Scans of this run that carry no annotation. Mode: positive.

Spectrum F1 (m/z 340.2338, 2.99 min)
MAIN PEAKS [> 10 %]:
105.0324 124.0827 133.0848 146.0929 155.0984 163.0753 164.1093 177.1137 199.1252 221.1393 265.1671 338.1069 338.1944
OTHER PEAKS [≤ 10 %]:
99.0443 102.0727 157.0876 303.1616 325.1689

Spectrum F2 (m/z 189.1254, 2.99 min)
MAIN PEAKS [> 10 %]:
107.0852 125.0964 126.0990 135.0802 143.1061 171.1020
OTHER PEAKS [≤ 10 %]:
93.0725 97.1007 108.0881 111.0771 116.0623 125.0635 127.0077 131.0524 132.0443 144.1081 147.0828 175.0374

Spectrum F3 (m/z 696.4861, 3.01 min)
MAIN PEAKS [> 10 %]:
133.0878 177.1091 221.1385 245.1636 353.2125 381.1914 397.2473 635.3788 679.4124 680.4112 681.4151
OTHER PEAKS [≤ 10 %]:
219.1212 255.0931 265.1649 351.1756 556.2429 600.1984 613.3392

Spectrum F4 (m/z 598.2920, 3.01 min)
MAIN PEAKS [> 10 %]:
136.0774 145.0644 167.0694 173.0612 181.0474 190.0692 205.0862 217.0853 227.0556 235.0948 265.1066 266.1136 301.0815 365.1342 371.1466 383.1488 401.1555 415.1640

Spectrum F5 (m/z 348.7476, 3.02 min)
MAIN PEAKS [> 10 %]:
102.0667 133.0855 144.0789 166.0907 177.1116 188.1051 199.1244 221.1368 243.1514 265.1656 340.2092 340.7123
OTHER PEAKS [≤ 10 %]:
124.0785 155.0966 185.1151 256.1152 341.2148 341.7120

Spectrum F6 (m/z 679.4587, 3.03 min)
MAIN PEAKS [> 10 %]:
133.0852 137.0558 177.1118 178.1152 219.1199 221.1414 265.1574 328.1209 337.1023 339.1174 365.1378 366.1371 395.2007 397.2386 462.0659 584.5604 611.9615 677.6323

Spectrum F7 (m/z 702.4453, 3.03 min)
MAIN PEAKS [> 10 %]:
129.0685 131.0866 137.0603 163.0775 164.0840 181.0479 187.1547 365.1366 368.2491 424.2346 443.9636 448.1837 481.3147 512.2195 513.2404 582.3177 607.1805 611.3371

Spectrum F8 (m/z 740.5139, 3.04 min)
MAIN PEAKS [> 10 %]:
133.0846 143.1061 177.1135 201.1198 221.1366 266.1661 309.1928 365.1396 367.1801 395.2012 396.2070 459.2707 624.4880 723.4402 724.4415 725.4385 737.7036 738.0391

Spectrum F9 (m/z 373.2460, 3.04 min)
MAIN PEAKS [> 10 %]:
109.1015 119.0854 133.0873 135.1165 175.1480 177.1109 193.1595 211.1691 212.1761 221.1454
OTHER PEAKS [≤ 10 %]:
107.0859 121.1014 137.0983 155.1022 178.1140 188.1049 191.1477 345.1536

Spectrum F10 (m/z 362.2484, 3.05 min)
MAIN PEAKS [> 10 %]:
105.0322 133.0843 155.0998 162.0672 163.0750 164.0791 164.1049 177.1132 199.1260 221.1378 243.1479 343.1495
OTHER PEAKS [≤ 10 %]:
125.0608 181.0536 343.2112 344.1643 345.1500 351.7046

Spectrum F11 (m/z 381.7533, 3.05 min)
MAIN PEAKS [> 10 %]:
133.0852 177.1122 188.1040 232.1301 276.1554 362.2220 362.7230 370.7365 371.2364 373.2135 373.7158 374.2133 379.1691
OTHER PEAKS [≤ 10 %]:
251.0815 254.1426 277.0938 363.2150 379.1216

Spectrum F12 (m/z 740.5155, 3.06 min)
MAIN PEAKS [> 10 %]:
133.0844 177.1100 211.1642 221.1335 365.1377 366.1357 367.1907 395.2056 441.2583 529.3143 723.4360 724.4418
OTHER PEAKS [≤ 10 %]:
194.0965 265.1604 396.2047 478.2920 519.3125 565.3389

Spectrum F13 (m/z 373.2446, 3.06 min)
MAIN PEAKS [> 10 %]:
109.1002 124.0818 131.0715 133.0866 135.1168 137.0921 149.1312 155.0970 163.1073 166.0906 175.1474 177.1127 178.1117 193.1566 211.1686 212.1751
OTHER PEAKS [≤ 10 %]:
123.0794 176.1532

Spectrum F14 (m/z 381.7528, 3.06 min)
MAIN PEAKS [> 10 %]:
188.1004 210.1174 362.2229 362.7241 370.7350 371.2325 373.2126 373.7157 379.2483
OTHER PEAKS [≤ 10 %]:
133.0853 134.0876 217.1035 221.1393 254.1452 303.1976 363.2200 380.1505 380.2512

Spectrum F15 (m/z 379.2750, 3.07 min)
MAIN PEAKS [> 10 %]:
133.0863 177.1141 232.1288 254.1385 318.1965 362.2202 362.7243 363.2240 370.7330 371.2368 373.2146 373.7129
OTHER PEAKS [≤ 10 %]:
134.0886 174.0773 207.0501 320.1778 335.1628 363.1823

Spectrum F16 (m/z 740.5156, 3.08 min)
MAIN PEAKS [> 10 %]:
133.0857 221.1380 397.2465 441.2699 723.4363 724.4372 725.4459
OTHER PEAKS [≤ 10 %]:
129.1046 177.1153 265.1681 283.1709 327.2053 365.1411 398.1649 485.2871 529.3144 581.9432 635.3912

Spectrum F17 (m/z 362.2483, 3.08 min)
MAIN PEAKS [> 10 %]:
105.0334 133.0858 155.1000 163.0756 164.0785 177.1112 178.1147 199.1255 221.1391 222.1423 243.1530 265.1657 308.2256 318.1891 326.2324 327.2403 344.2423 360.2392

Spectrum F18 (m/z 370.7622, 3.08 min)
MAIN PEAKS [> 10 %]:
133.0857 155.1010 177.1112 188.1007 199.1232 210.1137 221.1381 232.1250 243.1507 254.1412 265.1623 362.2217 362.7239 363.2250
OTHER PEAKS [≤ 10 %]:
102.0683 144.0754 222.1396 340.2112

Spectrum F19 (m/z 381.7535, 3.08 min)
MAIN PEAKS [> 10 %]:
177.1113 232.1291 276.1527 362.2198 362.7224 363.2232 370.7345 371.2359 373.2130 373.7136 374.2146
OTHER PEAKS [≤ 10 %]:
133.0859 144.0772 188.1045 210.1145 233.0711 254.1407 359.1816

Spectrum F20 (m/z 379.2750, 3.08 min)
MAIN PEAKS [> 10 %]:
133.0850 177.1103 232.1314 362.2214 362.7229 363.2266 370.7357 371.2345 373.2133 373.7136
OTHER PEAKS [≤ 10 %]:
144.0733 188.1031 199.1268 221.1381 254.1449 320.1773 371.7396 372.2334

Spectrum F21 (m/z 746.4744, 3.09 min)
MAIN PEAKS [> 10 %]:
98.0929 143.0742 159.0850 202.1389 205.1207 273.0180 273.1133 315.1001 335.2102 341.1295 439.2172 449.2659 455.2190 488.5471 501.2114 579.2030 628.9125 742.4803

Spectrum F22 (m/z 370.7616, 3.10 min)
MAIN PEAKS [> 10 %]:
102.0687 133.0842 177.1126 188.1028 199.1284 221.1391 232.1340 243.1499 265.1614 274.1823 353.2117 362.2255 362.7216 369.1953 369.2046
OTHER PEAKS [≤ 10 %]:
339.1726 368.1594 368.2159

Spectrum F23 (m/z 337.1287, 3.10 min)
MAIN PEAKS [> 10 %]:
107.0533 129.0821 145.0836 152.0601 169.0386 192.0964 208.0957 213.0957 224.1541 225.1255 227.0298 236.0997 250.0912 256.1263 275.1312 299.0569 307.0980 335.1855

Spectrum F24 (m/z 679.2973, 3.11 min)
MAIN PEAKS [> 10 %]:
337.1032 338.1104 365.1360 366.1372 367.2182
OTHER PEAKS [≤ 10 %]:
117.0712 159.0800 167.0977 194.0551 195.1006 211.0690 222.0546 240.1125 296.1047 322.2019 335.1816 602.3594 621.8575

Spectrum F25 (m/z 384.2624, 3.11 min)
MAIN PEAKS [> 10 %]:
124.0802 133.0861 134.0903 146.0888 155.0991 177.1118 199.1254 200.1302 211.0876 221.1373 222.1391 230.1380 243.1534 265.1683 287.1842 362.2219 381.1128 382.2183

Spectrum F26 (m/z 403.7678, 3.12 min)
MAIN PEAKS [> 10 %]:
133.0854 177.1102 188.1045 232.1264 254.1430 373.7124 384.2342 384.7369 392.7504 393.2479 393.7470 395.2252 395.7258
OTHER PEAKS [≤ 10 %]:
166.0918 233.0635 245.1169 396.2308 401.2579

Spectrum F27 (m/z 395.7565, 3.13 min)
MAIN PEAKS [> 10 %]:
133.0866 166.0903 177.1135 188.1026 210.1138 221.1431 232.1274 254.1405 255.1440 276.1603 340.7148 384.2385 384.7349 385.2374 393.2144 393.2511 393.7473 394.1906

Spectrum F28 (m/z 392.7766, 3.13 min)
MAIN PEAKS [> 10 %]:
133.0857 166.0884 177.1131 188.1035 199.1235 210.1170 221.1393 243.1532 384.2354 384.7365 385.2394
OTHER PEAKS [≤ 10 %]:
134.0860 144.0765 232.1299 265.1652 340.2103 373.2236 391.2101

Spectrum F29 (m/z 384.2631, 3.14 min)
MAIN PEAKS [> 10 %]:
102.0675 124.0788 133.0854 146.0932 155.1001 168.1069 177.1129 199.1254 221.1376 239.1469 243.1515 265.1673 327.2086 340.2082 353.2163 362.2205 371.2288 382.2087

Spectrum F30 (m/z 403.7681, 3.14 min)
MAIN PEAKS [> 10 %]:
133.0860 177.1125 210.1133 384.2327 392.7493 393.2497 395.2258 395.7291 396.2296
OTHER PEAKS [≤ 10 %]:
166.0912 188.1045 232.1299 243.1519 254.1436 384.7353 393.7494 396.7273 401.2663

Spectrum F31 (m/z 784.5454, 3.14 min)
MAIN PEAKS [> 10 %]:
106.0375 129.1024 133.0867 177.1141 221.1393 237.0936 240.1310 309.1918 380.7375 459.7693 499.2012 520.6456 529.3264 545.1945 714.7542 767.4614 768.4738 769.4616

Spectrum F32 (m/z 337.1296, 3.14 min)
MAIN PEAKS [> 10 %]:
124.1227 132.9965 157.0503 157.0678 165.9944 185.0283 202.0993 220.1506 222.0782 237.1487 257.2474 262.1205 267.0816 283.1544 301.1686 319.2181 335.1419 335.1817

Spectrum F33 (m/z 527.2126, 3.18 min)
MAIN PEAKS [> 10 %]:
153.0552 181.0498 182.0528 185.0807 199.0607 325.0927 343.1028
OTHER PEAKS [≤ 10 %]:
110.0331 125.0592 140.0459 154.0614 171.0664 293.1004 344.1114

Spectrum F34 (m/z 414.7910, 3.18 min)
MAIN PEAKS [> 10 %]:
133.0864 177.1124 188.1052 199.1220 205.1328 221.1388 232.1298 233.0782 234.0820 243.1496 254.1423 265.1666 284.1625 406.2467 406.7466 407.2528
OTHER PEAKS [≤ 10 %]:
397.2480 399.2398

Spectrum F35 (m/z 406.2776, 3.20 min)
MAIN PEAKS [> 10 %]:
133.0853 155.1007 163.0745 177.1108 178.1123 199.1262 211.0951 221.1392 233.0784 243.1528 265.1638 279.1295 287.1784 327.2020 353.2155 362.2232 384.2342 397.2538

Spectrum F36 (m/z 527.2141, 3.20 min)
MAIN PEAKS [> 10 %]:
181.0499 185.0801 325.0919 343.1013
OTHER PEAKS [≤ 10 %]:
125.0606 140.0458 153.0545 154.0617 182.0528 186.0829 199.0608 344.1012 345.1147

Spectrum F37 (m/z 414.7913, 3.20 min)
MAIN PEAKS [> 10 %]:
133.0862 205.1329 221.1384 233.0779 234.0825 243.1502 265.1604 276.1545 406.2458 406.7508
OTHER PEAKS [≤ 10 %]:
124.0829 134.0923 167.0713 177.1136 199.1301 210.1131 254.1425 384.2429

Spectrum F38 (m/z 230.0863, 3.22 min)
MAIN PEAKS [> 10 %]:
105.0342 149.0600 150.0628 211.0956 212.0978
OTHER PEAKS [≤ 10 %]:
106.0358 179.0020 197.0101 215.0224

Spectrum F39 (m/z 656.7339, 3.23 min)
MAIN PEAKS [> 10 %]:
140.0769 159.1156 181.0467 186.1256 199.0635 217.0800 233.0776 352.1564 365.1319 382.6952 473.5729 481.7292 484.2500 489.2681 550.2010 579.2901 642.1646 654.0388

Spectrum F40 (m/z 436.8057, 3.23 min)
MAIN PEAKS [> 10 %]:
133.0870 177.1137 199.1256 210.1158 221.1404 232.1298 233.0815 234.0811 243.1490 283.1677 295.6872 304.1643 309.1988 397.2451 415.2517 428.2635 428.7615 435.2253

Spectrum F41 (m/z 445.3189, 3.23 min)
MAIN PEAKS [> 10 %]:
233.0787 234.0812 428.2610 428.7623 436.7760 437.2762 437.7762 439.2512 439.7542
OTHER PEAKS [≤ 10 %]:
132.1061 133.0867 177.1124 210.1168 235.0814 254.1434 429.2626 440.2587 443.1918

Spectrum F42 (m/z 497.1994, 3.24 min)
MAIN PEAKS [> 10 %]:
125.0581 151.0389 152.0435 153.0566 169.0496 185.0806 295.0804 297.1479 313.0911 314.1003 337.1035
OTHER PEAKS [≤ 10 %]:
111.0436 123.0440 154.0653 178.0609 275.0868 279.1326 296.0875

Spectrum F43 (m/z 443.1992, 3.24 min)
MAIN PEAKS [> 10 %]:
133.0858 155.1005 177.1104 195.1228 199.1243 221.0897 221.1396 231.0977 233.0798 243.1461 265.1602 407.2296 409.2461 428.2597 428.3065 428.7675 436.7724
OTHER PEAKS [≤ 10 %]:
218.9987

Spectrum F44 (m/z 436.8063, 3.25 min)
MAIN PEAKS [> 10 %]:
102.0634 133.0853 177.1116 199.1229 210.1154 221.1401 232.1280 243.1518 254.1403 276.1533 287.1797 317.7070 414.7598 428.2617 428.7631 429.2627 435.1532 435.2359

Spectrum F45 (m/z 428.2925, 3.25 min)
MAIN PEAKS [> 10 %]:
105.0346 133.0862 155.0999 177.1125 195.1241 199.1263 221.1379 222.1399 225.0181 243.1499 258.0868 265.1672 287.1790 287.6823 309.1964 407.7715 413.1246 425.2536

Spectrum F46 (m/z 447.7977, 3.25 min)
MAIN PEAKS [> 10 %]:
133.0852 188.1042 210.1110 221.1288 254.1463 298.1620 305.1526 428.2630 428.7633 436.7764 437.2747 439.2090 439.2526 439.7604 440.2560 440.7552 445.2878 445.7838

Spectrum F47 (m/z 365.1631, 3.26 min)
MAIN PEAKS [> 10 %]:
109.1011 125.0948 163.0744 166.0585 186.0900 223.0935 228.0915 243.0987 251.1272 251.1999 252.2051 309.1613 309.2210 326.2349 327.2347 331.1836 347.1720 363.1880

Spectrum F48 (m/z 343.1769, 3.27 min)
MAIN PEAKS [> 10 %]:
105.0339 106.0375 163.0753 164.0786
OTHER PEAKS [≤ 10 %]:
109.0968 151.1104 191.1423 191.1633 196.1545 207.1360 217.1637 227.1706 229.1527 251.1330 257.1104 281.1793 291.2010 341.1920

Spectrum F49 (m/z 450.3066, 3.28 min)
MAIN PEAKS [> 10 %]:
124.0801 133.0860 147.0444 177.1106 183.0970 199.1242 221.1387 233.0737 239.1461 243.1496 265.1656 309.1923 343.1523 406.2419 411.1473 428.2636 431.1711 439.2482

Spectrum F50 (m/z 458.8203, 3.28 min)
MAIN PEAKS [> 10 %]:
124.0784 133.0859 134.0889 177.1112 199.1264 221.1404 232.1289 233.0787 243.1503 254.1414 265.1644 287.1752 295.6924 317.7017 428.2672 450.2724 450.7773 451.2768

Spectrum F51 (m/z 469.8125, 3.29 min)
MAIN PEAKS [> 10 %]:
133.0860 177.1125 232.1304 289.1418 450.7701 458.7882 459.2877 459.7932 461.2640 461.7704 462.2579 467.2618 467.3017 467.8016 468.2639
OTHER PEAKS [≤ 10 %]:
233.0703 451.2814 462.7648

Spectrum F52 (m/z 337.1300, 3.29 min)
MAIN PEAKS [> 10 %]:
179.0147 185.0797 195.1478 203.0899 210.0275 221.0760 248.0579 250.1855 251.1204 259.1227 271.1029 275.0851 279.1194 290.0869 293.2106 310.1227 319.1862 335.1832

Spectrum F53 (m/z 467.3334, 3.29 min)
MAIN PEAKS [> 10 %]:
133.0863 177.1159 233.0758 261.1124 305.1327 450.2730 458.7896 459.2881 459.7899 461.2652 461.7656 462.2753
OTHER PEAKS [≤ 10 %]:
174.0774 244.1498 307.1731 453.2430 465.2116 465.2526

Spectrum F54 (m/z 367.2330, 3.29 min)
MAIN PEAKS [> 10 %]:
251.1256 309.1624 365.1364 365.1870
OTHER PEAKS [≤ 10 %]:
239.0232 243.0988 291.1612 293.1315 349.1705

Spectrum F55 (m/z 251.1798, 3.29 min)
MAIN PEAKS [> 10 %]:
107.0863 128.0631 135.0843 140.1405 147.0468 151.1104 173.0939 175.1046 192.9792 198.0778 199.1145 204.1850 212.0898 217.1176 219.0635 223.0808 228.1155 249.1116

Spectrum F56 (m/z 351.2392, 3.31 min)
MAIN PEAKS [> 10 %]:
119.0869 137.0580 151.0957 177.0913 187.0623 188.0561 188.0970 205.1606 207.0674 225.0928 245.0889 252.1107 315.1622 321.1107 333.2056 341.1003 349.1578 349.1912

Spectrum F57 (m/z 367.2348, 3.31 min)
MAIN PEAKS [> 10 %]:
251.1259 365.1364 365.1969
OTHER PEAKS [≤ 10 %]:
239.1738 248.0910 252.1254 289.1936 293.1335 309.1708 356.1938

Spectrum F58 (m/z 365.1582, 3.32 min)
MAIN PEAKS [> 10 %]:
143.0932 167.0700 188.0806 189.0935 191.0726 201.1198 251.1243 271.1454 290.1884 293.1527 294.2021 307.1154 309.1629 310.2082 324.8338 363.1756 363.2114 363.2527

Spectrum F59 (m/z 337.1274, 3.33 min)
MAIN PEAKS [> 10 %]:
117.0346 117.1013 136.0937 162.0351 179.0004 205.1122 207.0473 217.0289 225.0987 227.0657 235.0957 263.2258 274.0275 283.0861 283.1731 303.1666 319.1613 335.1818

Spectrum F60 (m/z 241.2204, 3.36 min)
MAIN PEAKS [> 10 %]:
105.0343 105.0692 123.1165 161.0571 163.0757 173.0493 180.1363 193.9304 194.0744 203.1266 205.1209 209.1545 218.0816 220.0926 221.1201 223.1312 223.1702 237.0675

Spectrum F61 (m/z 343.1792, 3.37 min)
MAIN PEAKS [> 10 %]:
105.0334 163.0747 164.0796
OTHER PEAKS [≤ 10 %]:
83.0701 106.0379 121.0979 132.0809 137.0579 146.0671 160.1400 173.0820 211.1353 254.0431 292.1527 297.0701 301.1395 327.0736 341.1882

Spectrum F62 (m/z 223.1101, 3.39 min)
MAIN PEAKS [> 10 %]:
94.0630 105.0324 124.0474 125.9702 127.0750 134.1021 138.9896 142.9933 160.9915 165.0684 199.0735 200.0441 201.0831 202.0598 204.0429 207.1369 208.0641 215.0155

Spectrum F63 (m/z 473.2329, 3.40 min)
MAIN PEAKS [> 10 %]:
121.0673 151.0883 230.0926 231.0601 283.1584 305.1152 313.1410 320.1103 329.1678 343.0748 348.1682 360.1343 361.1489 373.1473 428.2365 437.2361 463.9523 471.1960

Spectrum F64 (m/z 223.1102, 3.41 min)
MAIN PEAKS [> 10 %]:
105.0350 110.0674 110.1007 119.0869 125.0939 147.0757 159.1126 163.0715 164.0763 169.0825 176.1084 201.0521 203.8811 203.9833 205.1264 206.1214 207.0997 221.1187

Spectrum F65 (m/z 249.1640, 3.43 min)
MAIN PEAKS [> 10 %]:
99.0839 119.0891 120.0870 127.0772 133.0997 145.0357 164.0762 191.1441 201.0810 201.1395 203.1833 209.0662 211.0112 219.0795 221.0454 224.0231 226.0901 234.1486

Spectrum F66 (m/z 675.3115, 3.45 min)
MAIN PEAKS [> 10 %]:
151.0392 169.0486 313.0916 327.1579 337.1027 365.1369
OTHER PEAKS [≤ 10 %]:
137.0617 152.0417 163.0764 181.0466 253.0789 295.0802 314.0956 315.0996 331.1060 335.1809 345.1712 363.1657

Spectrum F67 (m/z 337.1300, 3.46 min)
MAIN PEAKS [> 10 %]:
95.0897 105.0693 107.0719 115.0514 127.0728 135.0381 190.1257 193.1311 215.1206 226.0483 236.0814 257.0721 257.2507 277.0837 296.1115 320.1175 334.6609 335.1848

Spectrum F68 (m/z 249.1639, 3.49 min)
MAIN PEAKS [> 10 %]:
99.0800 109.0643 120.0871 130.9820 138.0537 147.0613 167.0824 173.1345 187.0270 188.1189 189.0445 190.0600 192.1213 199.0669 203.0910 221.1135 229.0677 247.1320

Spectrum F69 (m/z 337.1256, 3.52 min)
MAIN PEAKS [> 10 %]:
100.0840 128.0592 184.1128 197.0830 201.1538 212.1508 228.0346 239.1525 245.0922 288.1804 303.2292 317.1154 319.1580 320.1711 331.1569 335.1122 335.1831 335.3526

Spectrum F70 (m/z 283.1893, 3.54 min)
MAIN PEAKS [> 10 %]:
107.0490 133.0651 189.1282
OTHER PEAKS [≤ 10 %]:
98.9791 99.0820 108.0527 121.0645 147.0822 154.0698 168.9998 173.0978 177.0596 190.1267 244.0961 247.1308 265.1401 267.0199 281.1327

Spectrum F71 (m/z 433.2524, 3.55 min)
MAIN PEAKS [> 10 %]:
107.0501 131.0482 147.0782 187.1145 203.0659 205.0865 213.1272 235.0952 307.1696 308.1768 349.1817 361.1746 362.1779 379.1928
OTHER PEAKS [≤ 10 %]:
145.0638 350.1799 363.1834 380.1976

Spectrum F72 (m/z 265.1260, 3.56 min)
MAIN PEAKS [> 10 %]:
102.0474 115.0543 117.0709 128.0644 145.0641 156.0574 173.0593 174.0652 190.0621 191.0626 203.0688 205.0862 206.0911 217.0855 218.0903 219.1003 235.0958
OTHER PEAKS [≤ 10 %]:
223.0926

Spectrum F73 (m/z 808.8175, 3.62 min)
MAIN PEAKS [> 10 %]:
170.0950 201.1243 207.0605 229.1174 237.1274 344.1445 358.1625 360.1863 376.1429 387.1423 427.1801 430.2305 439.2675 455.6734 541.1682 635.3614 640.6847 703.7256

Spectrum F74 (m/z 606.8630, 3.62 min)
MAIN PEAKS [> 10 %]:
105.0734 132.0993 159.1156 175.0679 201.1241 229.1203 245.0828 267.1571 273.1168 283.1599 293.1758 327.1134 337.1017 358.1540 359.1521 365.1358 390.1761 605.3325

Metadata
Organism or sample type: Homo sapiens
Acquired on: maXis
Preparation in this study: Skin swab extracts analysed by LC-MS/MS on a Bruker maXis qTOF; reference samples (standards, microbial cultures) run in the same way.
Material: skin swab
Study: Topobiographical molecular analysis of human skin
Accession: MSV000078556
